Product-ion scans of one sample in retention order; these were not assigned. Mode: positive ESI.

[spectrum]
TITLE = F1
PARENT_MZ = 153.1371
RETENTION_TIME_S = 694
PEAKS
    135.9300 = 94
    153.1361 = 1000

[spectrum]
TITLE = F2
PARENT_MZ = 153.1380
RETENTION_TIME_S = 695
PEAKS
    89.0938 = 43
    109.0738 = 87
    133.9732 = 75
    135.9218 = 79
    153.1356 = 1000

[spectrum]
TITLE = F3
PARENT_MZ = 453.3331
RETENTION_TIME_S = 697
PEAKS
    75.0369 = 156
    89.0568 = 86
    98.9812 = 279
    111.1137 = 92
    117.0829 = 98
    125.1363 = 190
    127.0106 = 479
    139.1543 = 104
    155.0081 = 215
    180.1442 = 129
    183.0419 = 1000
    184.0452 = 242
    227.9839 = 138
    267.1203 = 89
    297.2531 = 89
    374.6699 = 98
    413.2654 = 307
    433.3128 = 110
    450.3752 = 163
    450.7760 = 86
    451.3116 = 107
    453.3322 = 684

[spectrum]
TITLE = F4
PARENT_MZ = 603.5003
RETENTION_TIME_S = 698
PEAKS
    121.0972 = 178
    147.1143 = 98
    165.1634 = 158
    173.1286 = 125
    175.1482 = 95
    184.0734 = 1000
    193.1576 = 100
    277.2186 = 138
    279.2244 = 98
    282.2831 = 95
    321.3228 = 216
    425.3350 = 103
    489.3919 = 406
    490.4255 = 105
    583.4775 = 125
    584.4919 = 115
    585.4910 = 316
    586.5016 = 113
    587.5073 = 145
    600.4714 = 368
    601.4769 = 444
    603.5010 = 529

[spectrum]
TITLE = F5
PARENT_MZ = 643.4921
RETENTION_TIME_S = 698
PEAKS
    173.1390 = 28
    195.0997 = 32
    207.1354 = 37
    336.2256 = 49
    346.2501 = 30
    347.9447 = 28
    348.2502 = 33
    365.2669 = 40
    372.2974 = 37
    379.0339 = 32
    514.4006 = 30
    550.4464 = 29
    632.7935 = 38
    640.3629 = 32
    640.4325 = 48
    640.4662 = 72
    640.5296 = 44
    640.9146 = 34
    641.1658 = 29
    641.4127 = 50
    641.4721 = 275
    643.4927 = 1000

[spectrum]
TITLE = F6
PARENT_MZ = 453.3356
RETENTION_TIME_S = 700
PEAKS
    75.0399 = 124
    85.0980 = 73
    97.0969 = 85
    98.9831 = 310
    127.0130 = 735
    141.1632 = 82
    155.0094 = 335
    183.0408 = 1000
    189.0179 = 73
    249.2574 = 113
    253.2370 = 82
    269.8700 = 73
    327.3266 = 135
    380.0410 = 76
    385.2062 = 93
    406.3393 = 107
    410.9791 = 76
    413.2411 = 110
    413.2728 = 214
    451.2639 = 155
    451.3152 = 234
    453.3368 = 572

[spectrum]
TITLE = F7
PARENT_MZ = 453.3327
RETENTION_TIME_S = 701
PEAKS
    75.0405 = 319
    83.0837 = 122
    86.0907 = 133
    98.9834 = 341
    113.1295 = 144
    127.0129 = 907
    127.1459 = 159
    143.0324 = 137
    155.0087 = 467
    183.0422 = 708
    234.9421 = 137
    267.2600 = 119
    269.0971 = 119
    292.1458 = 107
    325.0536 = 130
    327.3318 = 259
    344.7647 = 170
    413.2605 = 463
    414.2747 = 115
    435.2252 = 122
    437.2778 = 122
    453.3315 = 1000

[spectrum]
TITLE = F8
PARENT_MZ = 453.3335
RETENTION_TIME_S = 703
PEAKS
    75.0394 = 230
    97.0992 = 121
    98.9820 = 518
    127.0125 = 404
    154.8847 = 156
    155.0095 = 422
    159.1164 = 103
    183.0407 = 486
    184.0706 = 163
    194.1946 = 106
    200.0063 = 106
    201.0517 = 103
    214.1858 = 96
    249.2592 = 113
    256.0621 = 99
    301.1503 = 110
    327.3290 = 181
    413.2634 = 135
    417.4089 = 106
    451.2506 = 145
    451.3218 = 234
    453.3340 = 1000

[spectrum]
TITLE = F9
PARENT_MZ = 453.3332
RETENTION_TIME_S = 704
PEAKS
    75.0405 = 356
    93.0687 = 131
    98.9816 = 563
    100.1169 = 144
    102.0610 = 135
    109.0981 = 135
    123.1126 = 180
    125.1174 = 126
    126.9865 = 140
    127.0145 = 671
    155.0015 = 243
    170.1940 = 117
    183.0388 = 860
    228.9644 = 117
    267.2667 = 126
    327.3256 = 784
    357.2923 = 135
    433.3714 = 279
    445.2699 = 180
    450.9698 = 176
    451.3245 = 216
    453.3364 = 1000

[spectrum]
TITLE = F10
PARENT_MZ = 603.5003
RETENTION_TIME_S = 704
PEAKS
    104.1049 = 181
    137.1324 = 210
    159.1139 = 167
    169.1233 = 181
    184.0733 = 575
    257.2147 = 153
    277.2173 = 382
    279.2365 = 210
    295.3105 = 170
    389.3446 = 167
    418.3742 = 145
    489.3903 = 238
    491.4154 = 224
    503.4103 = 156
    585.4921 = 513
    586.4947 = 190
    587.5065 = 156
    600.4701 = 363
    601.4133 = 215
    601.4675 = 1000
    601.5516 = 428
    603.4941 = 654

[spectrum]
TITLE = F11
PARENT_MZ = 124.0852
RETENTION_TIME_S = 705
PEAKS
    115.9663 = 16
    116.9693 = 8
    124.0851 = 1000

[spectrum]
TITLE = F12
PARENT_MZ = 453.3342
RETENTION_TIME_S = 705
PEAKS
    98.9824 = 398
    127.0129 = 382
    129.0267 = 94
    155.0060 = 366
    157.0161 = 91
    183.0381 = 366
    201.0518 = 134
    219.2133 = 102
    246.9472 = 91
    251.2662 = 98
    251.9362 = 114
    290.2179 = 114
    327.3359 = 173
    381.2379 = 94
    408.3670 = 98
    413.2476 = 118
    415.3720 = 118
    419.7697 = 114
    421.2011 = 91
    426.2747 = 102
    451.3190 = 586
    453.3339 = 1000

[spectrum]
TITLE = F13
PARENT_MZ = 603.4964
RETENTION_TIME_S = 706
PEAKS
    81.0636 = 219
    135.1140 = 147
    184.0726 = 479
    257.2120 = 144
    277.2160 = 120
    279.2257 = 179
    308.2946 = 134
    350.2455 = 160
    389.3355 = 142
    417.3769 = 225
    487.3709 = 152
    489.3837 = 305
    490.3983 = 134
    559.4722 = 126
    583.4705 = 310
    584.4754 = 201
    585.4790 = 380
    586.4832 = 208
    587.5009 = 254
    600.4683 = 479
    601.4167 = 182
    601.4748 = 1000

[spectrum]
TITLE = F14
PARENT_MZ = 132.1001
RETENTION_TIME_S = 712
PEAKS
    86.0931 = 549
    87.1034 = 25
    109.0141 = 36
    111.0190 = 108
    118.0171 = 48
    121.9686 = 28
    132.0997 = 1000

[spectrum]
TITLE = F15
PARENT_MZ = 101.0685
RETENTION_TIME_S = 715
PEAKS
    98.0051 = 159
    101.0691 = 1000

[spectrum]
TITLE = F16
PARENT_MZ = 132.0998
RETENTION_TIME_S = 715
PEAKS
    86.0928 = 750
    88.9999 = 37
    107.0105 = 44
    109.0135 = 36
    111.0194 = 36
    121.9623 = 73
    132.0998 = 1000

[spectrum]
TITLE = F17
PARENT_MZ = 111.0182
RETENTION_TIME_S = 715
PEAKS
    84.9893 = 50
    88.0028 = 361
    89.0007 = 227
    93.9975 = 126
    97.0076 = 1000
    97.1187 = 76
    98.0056 = 160
    106.0133 = 571
    109.0186 = 105

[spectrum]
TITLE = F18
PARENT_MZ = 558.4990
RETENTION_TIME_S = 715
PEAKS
    101.0681 = 396
    119.0825 = 387
    133.0941 = 406
    135.1154 = 462
    201.1712 = 453
    263.2340 = 396
    278.2487 = 538
    279.2369 = 651
    282.2761 = 651
    298.2475 = 377
    301.0571 = 387
    301.2914 = 538
    495.4257 = 368
    522.4841 = 453
    523.4528 = 641
    525.4594 = 717
    540.5062 = 990
    541.4663 = 557
    542.4708 = 717
    543.4789 = 906
    555.4200 = 1000
    556.4185 = 651

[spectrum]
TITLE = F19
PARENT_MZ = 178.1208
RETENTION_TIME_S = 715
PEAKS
    106.0662 = 76
    119.0454 = 215
    125.0767 = 88
    135.9268 = 115
    137.9645 = 65
    178.1218 = 1000

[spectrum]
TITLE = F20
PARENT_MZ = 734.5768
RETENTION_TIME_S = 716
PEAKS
    125.0024 = 157
    150.1351 = 143
    184.0726 = 1000
    282.2779 = 227
    283.2831 = 122
    300.2851 = 122
    313.2648 = 161
    339.2831 = 203
    394.0699 = 164
    428.9296 = 122
    444.3922 = 140
    554.5106 = 461
    555.5242 = 126
    572.5252 = 727
    573.5276 = 647
    574.5197 = 119
    592.4235 = 129
    716.3172 = 136
    731.4955 = 150
    731.5313 = 231
    732.5473 = 175
    732.5800 = 182

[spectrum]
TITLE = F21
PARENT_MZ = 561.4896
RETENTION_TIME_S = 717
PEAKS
    133.1030 = 109
    149.1304 = 83
    177.1294 = 70
    177.1634 = 70
    278.2437 = 76
    423.7856 = 72
    445.3618 = 70
    513.4559 = 86
    518.6989 = 72
    525.4580 = 180
    540.4916 = 100
    541.4788 = 109
    542.4703 = 102
    543.4734 = 188
    545.4523 = 74
    545.4867 = 134
    558.4122 = 125
    558.5053 = 385
    559.1238 = 72
    559.3954 = 139
    559.4946 = 470
    561.4924 = 1000

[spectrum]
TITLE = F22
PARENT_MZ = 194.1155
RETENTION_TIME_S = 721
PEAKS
    135.0392 = 178
    150.1000 = 91
    150.9898 = 128
    152.0403 = 82
    152.0826 = 100
    168.9776 = 91
    176.9722 = 173
    194.1173 = 1000

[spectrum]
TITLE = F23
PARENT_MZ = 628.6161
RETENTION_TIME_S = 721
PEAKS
    203.1382 = 31
    277.2163 = 32
    279.2357 = 62
    284.2167 = 27
    293.1877 = 31
    299.0570 = 31
    308.2951 = 154
    309.3002 = 50
    318.2220 = 35
    321.3287 = 344
    322.3323 = 62
    371.0961 = 36
    373.1211 = 33
    607.4607 = 51
    608.4835 = 29
    609.4786 = 60
    625.4807 = 576
    626.0716 = 77
    626.4139 = 73
    626.4766 = 313
    626.7223 = 50
    628.6148 = 1000

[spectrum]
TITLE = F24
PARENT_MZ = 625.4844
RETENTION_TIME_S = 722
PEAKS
    189.1663 = 97
    217.2007 = 118
    233.1518 = 109
    257.1501 = 106
    266.1215 = 115
    279.2321 = 109
    300.2082 = 115
    308.2990 = 860
    315.2443 = 100
    318.2190 = 106
    321.3301 = 252
    322.3438 = 185
    346.2473 = 115
    395.3229 = 109
    603.4755 = 97
    605.4543 = 112
    607.4485 = 179
    610.3873 = 103
    622.4465 = 282
    622.4977 = 255
    623.4091 = 255
    623.4674 = 1000

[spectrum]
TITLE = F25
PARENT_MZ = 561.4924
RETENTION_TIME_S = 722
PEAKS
    109.1015 = 146
    137.0950 = 129
    163.1417 = 102
    197.1605 = 76
    205.1596 = 98
    233.2232 = 109
    264.2435 = 84
    280.2649 = 172
    294.2506 = 84
    329.2505 = 96
    427.3210 = 82
    523.4670 = 88
    527.4888 = 76
    541.4614 = 125
    542.4959 = 92
    543.4781 = 178
    545.4888 = 184
    558.4124 = 117
    558.4828 = 273
    559.3939 = 270
    559.4775 = 453
    561.4894 = 1000

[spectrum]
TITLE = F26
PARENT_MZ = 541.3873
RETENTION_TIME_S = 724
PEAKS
    83.0826 = 83
    119.0478 = 47
    120.0840 = 40
    137.1285 = 43
    163.1534 = 38
    173.1351 = 44
    180.0714 = 38
    279.2341 = 85
    282.2841 = 57
    373.2718 = 48
    461.9438 = 41
    482.3410 = 40
    496.4567 = 38
    504.4385 = 43
    505.4294 = 50
    520.4747 = 50
    526.4565 = 38
    538.3958 = 79
    538.5276 = 38
    539.3622 = 38
    539.4044 = 50
    541.3887 = 1000

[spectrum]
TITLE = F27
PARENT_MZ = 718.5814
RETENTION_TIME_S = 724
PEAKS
    184.0730 = 639
    256.2712 = 46
    264.2675 = 104
    265.2509 = 65
    282.2798 = 188
    283.2813 = 44
    284.2899 = 72
    300.2914 = 193
    301.2972 = 62
    318.3037 = 87
    521.5125 = 58
    538.5193 = 416
    539.5184 = 104
    556.5284 = 1000
    557.5324 = 427
    558.5394 = 49
    577.5188 = 48
    700.5743 = 43
    715.4729 = 44
    716.5252 = 70
    718.5748 = 189

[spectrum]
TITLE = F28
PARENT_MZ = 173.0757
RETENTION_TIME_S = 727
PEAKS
    130.0586 = 194
    153.8862 = 78
    153.9695 = 54
    157.0816 = 128
    173.0761 = 1000

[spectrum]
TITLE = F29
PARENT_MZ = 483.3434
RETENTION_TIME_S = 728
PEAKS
    106.0614 = 14
    109.0991 = 14
    123.1185 = 13
    150.8100 = 14
    170.9902 = 14
    187.0363 = 14
    217.0402 = 32
    313.2688 = 14
    329.7992 = 15
    437.2775 = 13
    437.3254 = 29
    441.3095 = 25
    459.7718 = 18
    463.3144 = 23
    465.3394 = 19
    465.4438 = 20
    468.3152 = 37
    469.3324 = 27
    481.2769 = 30
    481.3664 = 34
    481.4305 = 16
    483.3453 = 1000

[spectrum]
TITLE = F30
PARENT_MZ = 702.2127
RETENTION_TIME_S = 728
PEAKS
    167.0554 = 154
    184.0722 = 422
    223.0622 = 508
    224.0663 = 182
    225.0417 = 307
    266.9954 = 176
    281.0483 = 281
    285.0152 = 283
    299.0624 = 959
    355.0684 = 852
    356.0682 = 221
    357.0685 = 160
    359.0275 = 279
    361.0228 = 168
    371.0983 = 1000
    372.1011 = 275
    373.0949 = 230
    429.0885 = 453
    445.1182 = 734
    447.1169 = 182
    699.5165 = 340
    700.5073 = 172

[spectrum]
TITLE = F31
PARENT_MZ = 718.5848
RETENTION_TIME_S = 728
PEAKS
    135.0772 = 55
    184.0735 = 854
    185.0749 = 96
    256.2630 = 63
    264.2721 = 86
    270.2774 = 96
    279.2320 = 58
    282.2804 = 229
    283.2788 = 56
    300.2878 = 117
    382.9977 = 58
    495.2631 = 58
    496.2688 = 77
    538.5226 = 391
    539.5187 = 233
    556.5272 = 1000
    557.5334 = 263
    558.5367 = 145
    578.5230 = 134
    715.4937 = 85
    715.5886 = 69
    716.4977 = 80

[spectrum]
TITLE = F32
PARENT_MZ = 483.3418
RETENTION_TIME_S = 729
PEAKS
    202.0310 = 24
    219.1133 = 24
    235.0418 = 19
    249.2547 = 19
    294.1222 = 20
    321.0970 = 36
    323.2343 = 26
    359.2917 = 23
    425.2683 = 47
    437.3369 = 70
    438.3004 = 49
    439.3329 = 42
    463.4182 = 59
    464.2853 = 22
    465.3376 = 24
    468.3260 = 64
    469.3130 = 24
    471.3272 = 20
    480.9555 = 35
    481.0569 = 20
    481.2045 = 36
    483.3419 = 1000

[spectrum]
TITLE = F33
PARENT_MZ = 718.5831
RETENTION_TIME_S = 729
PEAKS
    74.9078 = 68
    140.0741 = 70
    184.0713 = 1000
    185.0789 = 93
    252.2670 = 78
    256.2675 = 94
    264.2702 = 107
    265.2540 = 78
    282.2824 = 238
    283.2817 = 119
    300.2873 = 207
    520.5164 = 98
    521.5161 = 75
    538.5176 = 510
    556.5350 = 976
    557.5374 = 397
    577.5208 = 81
    579.4396 = 86
    602.4185 = 73
    701.3396 = 65
    715.4531 = 70
    715.5203 = 134

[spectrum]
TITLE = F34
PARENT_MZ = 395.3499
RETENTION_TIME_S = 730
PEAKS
    81.0663 = 91
    125.1335 = 69
    129.0460 = 46
    153.0916 = 75
    165.1631 = 69
    170.9656 = 108
    184.0716 = 59
    191.0250 = 62
    197.0208 = 59
    203.0239 = 62
    258.1621 = 62
    379.1605 = 75
    388.2067 = 65
    393.1874 = 78
    393.2737 = 88
    393.3463 = 95
    393.7936 = 101
    395.3488 = 1000

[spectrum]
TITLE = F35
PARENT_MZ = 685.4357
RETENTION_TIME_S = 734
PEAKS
    143.0399 = 23
    184.0735 = 302
    203.1098 = 26
    250.2544 = 30
    264.2641 = 28
    279.2384 = 26
    344.2292 = 21
    347.3260 = 23
    378.2587 = 23
    506.4883 = 25
    561.4734 = 24
    563.5172 = 22
    625.4128 = 31
    627.4127 = 24
    647.4517 = 30
    648.4547 = 42
    664.5174 = 29
    668.4969 = 26
    682.4843 = 41
    683.4766 = 76
    683.5244 = 69
    685.4345 = 1000

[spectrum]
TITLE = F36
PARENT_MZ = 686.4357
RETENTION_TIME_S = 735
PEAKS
    86.0929 = 56
    105.0694 = 37
    121.0989 = 41
    133.0972 = 39
    155.1459 = 39
    184.0730 = 191
    185.0823 = 48
    250.2527 = 47
    251.2742 = 39
    283.9890 = 50
    292.3039 = 36
    308.2673 = 43
    315.7893 = 53
    411.3384 = 36
    451.2713 = 36
    647.4575 = 58
    683.3913 = 43
    683.5028 = 159
    684.4216 = 59
    684.4909 = 76
    684.5372 = 47
    686.4400 = 1000

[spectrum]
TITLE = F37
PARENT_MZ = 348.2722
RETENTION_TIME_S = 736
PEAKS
    85.0971 = 122
    106.0613 = 1000
    107.0695 = 176
    139.0026 = 90
    170.9939 = 99
    178.0833 = 122
    179.0980 = 113
    189.0056 = 113
    211.0656 = 113
    237.1120 = 194
    246.0919 = 104
    252.0846 = 86
    257.2276 = 144
    276.0981 = 95
    287.2752 = 122
    291.2269 = 99
    305.1092 = 131
    326.1975 = 212
    327.2091 = 225
    327.7059 = 167
    337.7206 = 90
    348.2740 = 90

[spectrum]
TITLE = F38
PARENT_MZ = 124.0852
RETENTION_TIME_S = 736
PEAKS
    83.0570 = 24
    108.0635 = 12
    124.0854 = 1000

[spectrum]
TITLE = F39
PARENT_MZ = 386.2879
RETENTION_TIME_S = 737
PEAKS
    95.0855 = 51
    106.0267 = 59
    106.0627 = 1000
    240.0510 = 42
    384.2376 = 41
    384.3249 = 42
    386.2934 = 103

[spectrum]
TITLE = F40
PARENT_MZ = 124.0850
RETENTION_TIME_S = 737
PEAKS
    83.0566 = 15
    124.0852 = 1000

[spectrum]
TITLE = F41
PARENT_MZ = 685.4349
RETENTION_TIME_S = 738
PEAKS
    121.0943 = 21
    184.0746 = 122
    213.0371 = 33
    217.1942 = 25
    242.1297 = 20
    287.2451 = 27
    309.2402 = 32
    344.0736 = 20
    352.2047 = 21
    535.0270 = 31
    568.0234 = 24
    585.9581 = 20
    668.5024 = 24
    670.7753 = 21
    677.0132 = 20
    681.5020 = 37
    682.5107 = 36
    682.6376 = 24
    683.4323 = 32
    683.4871 = 82
    683.5182 = 77
    685.4334 = 1000

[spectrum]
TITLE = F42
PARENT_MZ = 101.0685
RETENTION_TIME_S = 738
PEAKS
    100.0726 = 44
    100.1124 = 59
    101.0344 = 100
    101.0681 = 1000

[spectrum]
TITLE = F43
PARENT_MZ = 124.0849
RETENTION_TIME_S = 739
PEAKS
    123.0542 = 7
    123.0912 = 100
    123.9639 = 33
    124.0367 = 114
    124.0854 = 1000

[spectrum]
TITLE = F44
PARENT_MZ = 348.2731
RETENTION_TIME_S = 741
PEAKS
    106.0637 = 1000
    154.9759 = 79
    185.0071 = 94
    189.9999 = 71
    191.1595 = 110
    192.1195 = 94
    196.7695 = 110
    225.0940 = 82
    238.1373 = 68
    256.1353 = 79
    273.1523 = 133
    292.1530 = 79
    292.1903 = 74
    299.6896 = 74
    307.0603 = 102
    314.2728 = 91
    326.2125 = 82
    326.6861 = 79
    328.7120 = 82
    328.9516 = 76
    334.7516 = 74
    337.7133 = 88

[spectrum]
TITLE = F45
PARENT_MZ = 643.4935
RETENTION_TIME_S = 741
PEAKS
    182.1114 = 47
    194.1140 = 67
    207.1335 = 36
    235.1418 = 40
    262.1497 = 35
    275.1515 = 40
    330.2704 = 35
    333.2032 = 34
    333.2781 = 46
    337.2090 = 34
    363.1578 = 61
    530.4386 = 41
    606.2762 = 36
    607.4737 = 34
    640.4462 = 70
    640.5430 = 72
    640.6296 = 86
    641.3059 = 43
    641.3811 = 88
    641.4747 = 649
    641.5839 = 43
    643.4944 = 1000

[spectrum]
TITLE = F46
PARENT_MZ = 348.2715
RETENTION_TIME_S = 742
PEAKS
    97.0625 = 122
    106.0624 = 1000
    108.0676 = 122
    109.0925 = 94
    118.0611 = 94
    135.1118 = 86
    155.0251 = 119
    168.0436 = 97
    174.9917 = 83
    189.0828 = 90
    208.0293 = 83
    217.1252 = 79
    225.1196 = 83
    242.0561 = 79
    244.0322 = 180
    252.1283 = 101
    274.1093 = 83
    296.1873 = 86
    314.2911 = 90
    319.2084 = 97
    337.7167 = 320
    339.2216 = 115

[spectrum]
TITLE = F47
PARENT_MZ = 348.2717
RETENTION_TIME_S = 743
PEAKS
    106.0625 = 1000
    107.0633 = 76
    109.0988 = 76
    172.9910 = 73
    176.9809 = 73
    184.0737 = 65
    187.0189 = 127
    191.1480 = 92
    207.2064 = 62
    233.1062 = 67
    235.0711 = 65
    241.1058 = 105
    245.1472 = 113
    281.1347 = 67
    314.2846 = 108
    323.1499 = 62
    325.1776 = 62
    326.2119 = 57
    326.7232 = 70
    329.1615 = 97
    346.3474 = 78
    348.2698 = 124

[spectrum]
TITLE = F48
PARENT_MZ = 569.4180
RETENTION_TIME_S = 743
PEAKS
    81.0723 = 21
    95.0807 = 22
    125.0158 = 24
    151.0716 = 21
    191.1028 = 61
    229.0505 = 23
    244.1300 = 23
    252.2706 = 23
    264.1720 = 21
    290.1907 = 51
    300.2959 = 26
    396.3528 = 23
    398.3731 = 25
    411.3638 = 26
    534.2382 = 24
    536.5020 = 33
    554.5181 = 24
    565.5665 = 30
    566.5587 = 38
    567.3040 = 28
    567.4072 = 81
    569.4172 = 1000

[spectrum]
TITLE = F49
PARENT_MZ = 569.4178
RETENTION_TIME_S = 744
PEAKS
    81.0676 = 32
    95.0819 = 26
    121.0620 = 42
    175.1483 = 30
    179.1155 = 25
    181.1618 = 28
    188.0654 = 29
    191.1005 = 72
    191.1196 = 26
    248.1306 = 30
    262.1510 = 72
    263.1605 = 57
    282.2723 = 34
    290.1859 = 87
    291.1730 = 27
    300.2867 = 28
    302.2362 = 26
    339.2242 = 25
    441.1730 = 45
    540.3309 = 33
    567.3996 = 37
    569.4176 = 1000

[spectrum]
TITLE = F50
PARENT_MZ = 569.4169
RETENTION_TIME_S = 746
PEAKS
    163.1498 = 39
    176.9911 = 35
    189.1247 = 30
    191.1026 = 83
    192.1037 = 31
    220.1469 = 48
    246.1390 = 43
    249.0964 = 31
    256.0154 = 44
    262.1479 = 30
    290.1855 = 59
    292.2034 = 41
    314.2433 = 33
    352.2953 = 31
    388.2925 = 42
    397.3510 = 33
    440.1846 = 39
    566.4308 = 57
    566.5491 = 53
    567.3997 = 119
    567.4680 = 32
    569.4160 = 1000

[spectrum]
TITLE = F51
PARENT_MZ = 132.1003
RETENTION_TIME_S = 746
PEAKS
    86.0936 = 675
    87.0963 = 55
    100.0135 = 47
    109.0167 = 35
    112.0176 = 38
    121.9663 = 83
    123.9573 = 38
    132.0996 = 1000

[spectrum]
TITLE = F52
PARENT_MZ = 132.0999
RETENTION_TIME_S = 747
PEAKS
    86.0941 = 824
    97.0097 = 34
    100.0105 = 34
    109.0235 = 46
    112.0165 = 37
    121.9642 = 77
    123.9624 = 70
    132.1005 = 1000

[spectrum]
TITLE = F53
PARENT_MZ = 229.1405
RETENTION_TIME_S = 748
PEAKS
    119.0812 = 82
    145.9531 = 142
    184.8889 = 82
    186.1262 = 114
    186.9767 = 151
    190.1135 = 91
    202.0247 = 87
    211.1160 = 87
    229.1421 = 1000

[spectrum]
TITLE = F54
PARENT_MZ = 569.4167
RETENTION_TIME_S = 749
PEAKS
    95.0822 = 21
    135.1174 = 20
    147.0775 = 24
    153.0078 = 29
    177.0840 = 24
    191.1006 = 25
    201.1438 = 18
    262.1536 = 30
    263.1639 = 25
    264.2743 = 31
    290.1880 = 94
    302.2178 = 21
    330.2660 = 18
    348.2470 = 20
    400.0473 = 21
    457.3581 = 20
    566.3766 = 23
    566.4921 = 20
    566.6205 = 24
    567.3839 = 52
    567.4232 = 20
    569.4172 = 1000

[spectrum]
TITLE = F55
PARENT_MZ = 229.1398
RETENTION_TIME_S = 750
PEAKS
    106.0699 = 82
    130.0275 = 89
    135.0403 = 53
    147.0916 = 92
    148.0836 = 76
    149.0485 = 76
    150.0671 = 72
    186.9783 = 82
    212.1163 = 66
    229.1394 = 1000

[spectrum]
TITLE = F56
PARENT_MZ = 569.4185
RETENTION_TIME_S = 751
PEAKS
    108.0763 = 28
    182.0891 = 17
    189.1235 = 39
    191.1066 = 62
    193.0812 = 23
    198.0509 = 17
    202.1132 = 19
    204.9735 = 24
    234.1179 = 28
    254.1842 = 19
    263.1575 = 24
    287.1792 = 19
    290.1866 = 45
    346.2500 = 17
    389.3208 = 17
    487.7769 = 26
    513.3490 = 19
    532.4041 = 24
    554.5059 = 17
    567.2897 = 17
    567.4103 = 31
    569.4199 = 1000

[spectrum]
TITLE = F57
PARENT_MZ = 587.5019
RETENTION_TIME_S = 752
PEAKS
    95.0834 = 89
    119.0830 = 58
    121.0985 = 113
    123.1169 = 44
    133.0999 = 62
    147.1142 = 60
    169.1228 = 53
    175.1516 = 63
    187.1458 = 54
    189.1648 = 60
    305.2488 = 55
    307.2638 = 47
    403.3612 = 47
    475.4551 = 47
    503.4109 = 56
    523.4523 = 57
    569.5002 = 85
    570.5004 = 45
    573.5164 = 49
    584.4686 = 287
    585.4841 = 855
    587.5047 = 1000

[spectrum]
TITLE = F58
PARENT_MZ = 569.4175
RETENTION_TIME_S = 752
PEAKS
    80.0205 = 25
    83.0842 = 23
    137.1309 = 24
    164.9154 = 34
    180.0739 = 31
    189.1149 = 28
    190.1328 = 24
    191.1033 = 48
    203.1440 = 28
    219.0988 = 35
    221.1076 = 23
    234.1519 = 24
    247.1330 = 25
    253.1105 = 28
    262.1504 = 28
    290.1896 = 49
    347.2741 = 27
    436.9211 = 27
    567.4006 = 46
    567.4985 = 63
    567.5621 = 28
    569.4172 = 1000

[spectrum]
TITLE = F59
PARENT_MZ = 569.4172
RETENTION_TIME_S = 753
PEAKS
    81.0649 = 20
    124.1175 = 26
    155.1786 = 20
    177.0779 = 20
    219.0906 = 29
    224.2089 = 20
    262.1371 = 31
    290.1854 = 80
    319.2368 = 22
    320.9144 = 20
    330.2607 = 38
    377.3227 = 22
    415.3147 = 27
    482.7036 = 28
    541.3940 = 20
    548.5081 = 40
    549.4284 = 25
    566.5782 = 25
    567.0390 = 22
    567.4008 = 80
    567.5200 = 52
    569.4184 = 1000

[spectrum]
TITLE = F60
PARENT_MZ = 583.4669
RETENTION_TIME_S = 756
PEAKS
    120.0604 = 49
    139.1454 = 54
    189.1244 = 51
    195.0942 = 54
    235.1341 = 163
    259.2073 = 52
    279.2319 = 54
    280.2666 = 80
    324.3015 = 49
    401.3241 = 69
    407.3297 = 60
    432.3944 = 51
    491.4476 = 51
    517.7019 = 51
    546.4919 = 51
    562.4875 = 57
    580.4219 = 62
    580.4904 = 63
    581.3442 = 92
    581.4030 = 322
    581.4537 = 308
    583.4717 = 1000

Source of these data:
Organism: Mus musculus
Instrument: maXis
Preparation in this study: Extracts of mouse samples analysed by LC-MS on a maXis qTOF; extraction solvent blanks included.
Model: MUP-uPA
Genotype: Iga knockout
Data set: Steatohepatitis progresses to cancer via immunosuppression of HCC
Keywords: HCC, NAFLD, NASH
Repository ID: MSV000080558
